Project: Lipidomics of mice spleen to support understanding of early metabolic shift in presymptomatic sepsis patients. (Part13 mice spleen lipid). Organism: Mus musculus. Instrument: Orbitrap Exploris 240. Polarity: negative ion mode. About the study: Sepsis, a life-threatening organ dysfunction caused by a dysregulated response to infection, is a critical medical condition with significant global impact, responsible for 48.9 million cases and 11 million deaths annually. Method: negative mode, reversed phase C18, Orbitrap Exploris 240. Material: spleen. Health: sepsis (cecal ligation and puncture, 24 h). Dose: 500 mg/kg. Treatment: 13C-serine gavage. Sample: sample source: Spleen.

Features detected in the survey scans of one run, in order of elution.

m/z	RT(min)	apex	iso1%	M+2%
1113.142	10.45	1.8e5	-	-
1156.132	10.45	1.7e5	-	-
789.144	10.46	5.3e5	70	54
965.487	10.46	4.9e5	-	-
1168.119	10.46	4.2e5	44	-
1050.251	10.46	4.1e5	-	-
1012.202	10.46	4.1e5	-	-
1032.470	10.46	3.7e5	-	-
970.191	10.46	2.7e5	-	-
789.612	10.46	2.6e5	-	-
241.063	10.46	2.2e5	-	-
972.202	10.46	1.8e5	-	-
965.195	10.48	1.1e6	-	-
1028.142	10.48	4.9e5	51	-
1139.238	10.48	4.5e5	90	-
877.140	10.48	4.2e5	-	-
203.074	10.48	3.9e5	-	-
462.116	10.48	3.4e5	-	-
1069.144	10.48	3.1e5	-	-
1129.114	10.48	2.7e5	101	-
1123.135	10.48	2.6e5	-	-
1069.217	10.48	2.3e5	92	67
1165.123	10.49	6.3e5	-	-
1101.213	10.49	5.3e5	45	-
507.121	10.49	3.7e5	-	-
463.114	10.49	2.4e5	-	-
671.100	10.49	2.1e5	-	-
805.195	10.49	1.9e5	-	-
970.501	10.49	1.8e5	-	-
298.047	10.50	6.3e5	-	-
824.497	10.50	5.9e5	40	33
1026.443	10.50	4.6e5	65	-
1145.199	10.50	3.3e5	-	-
851.512	10.50	3.1e5	-	-
1079.173	10.50	3.0e5	-	-
201.071	10.50	2.9e5	-	-
1148.197	10.50	2.5e5	59	-
1086.249	10.50	2.2e5	92	-
980.457	10.50	2.0e5	82	53
225.025	10.51	1.4e6	-	-
203.087	10.51	9.4e5	-	-
902.513	10.51	8.0e5	75	22
864.506	10.51	4.2e5	-	-
1151.128	10.51	3.2e5	79	-
886.480	10.51	3.1e5	42	-
767.576	10.51	3.0e5	-	-
1122.134	10.51	2.9e5	-	-
951.143	10.51	2.8e5	-	-
1033.473	10.51	2.7e5	-	-
593.122	10.51	2.6e5	-	-
911.463	10.51	2.6e5	78	-
1060.231	10.51	2.5e5	-	-
1178.154	10.51	2.3e5	-	-
1040.230	10.51	2.2e5	-	-
918.487	10.51	2.1e5	-	-
256.317	10.51	1.9e5	-	-
966.490	10.51	1.9e5	-	-
256.568	10.51	1.9e5	-	-
256.817	10.51	1.8e5	-	-
948.507	10.51	1.8e5	-	-
1039.230	10.51	1.7e5	-	-
964.483	10.52	1.1e6	-	-
1026.366	10.52	5.5e5	87	-
1026.109	10.52	5.3e5	82	-
1146.199	10.52	4.5e5	-	-
242.056	10.52	2.1e5	-	-
1043.177	10.52	2.0e5	83	-
1072.149	10.52	2.0e5	87	-
730.177	10.52	2.0e5	-	-
1062.231	10.52	1.9e5	77	-
1108.176	10.52	1.7e5	103	100
743.542	10.53	1.0e6	32	-
1137.247	10.53	4.5e5	91	-
954.457	10.53	2.0e5	-	-
1033.246	10.54	8.1e5	31	-
390.095	10.54	3.9e5	-	-
1080.173	10.54	3.8e5	-	-
803.196	10.54	3.5e5	65	-
1094.441	10.54	2.9e5	-	-
1131.118	10.54	2.4e5	77	-
914.474	10.54	1.8e5	-	-
1082.169	10.54	1.7e5	-	-
850.501	10.55	3.9e5	-	-
1153.131	10.55	3.8e5	76	61
1025.143	10.55	3.7e5	-	-
1121.134	10.55	3.5e5	-	-
299.044	10.55	3.5e5	-	-
1147.198	10.55	3.4e5	-	-
1059.232	10.55	3.1e5	-	-
952.143	10.55	2.9e5	-	-
1056.245	10.55	2.5e5	-	-
1061.230	10.55	2.5e5	-	-
1149.128	10.55	2.1e5	90	-
731.177	10.55	1.8e5	-	-
1068.221	10.55	1.7e5	-	-
1164.123	10.56	5.7e5	-	-
1174.150	10.56	4.7e5	-	-
880.520	10.56	3.7e5	51	-
1048.237	10.56	2.9e5	-	-
729.177	10.56	2.9e5	-	-
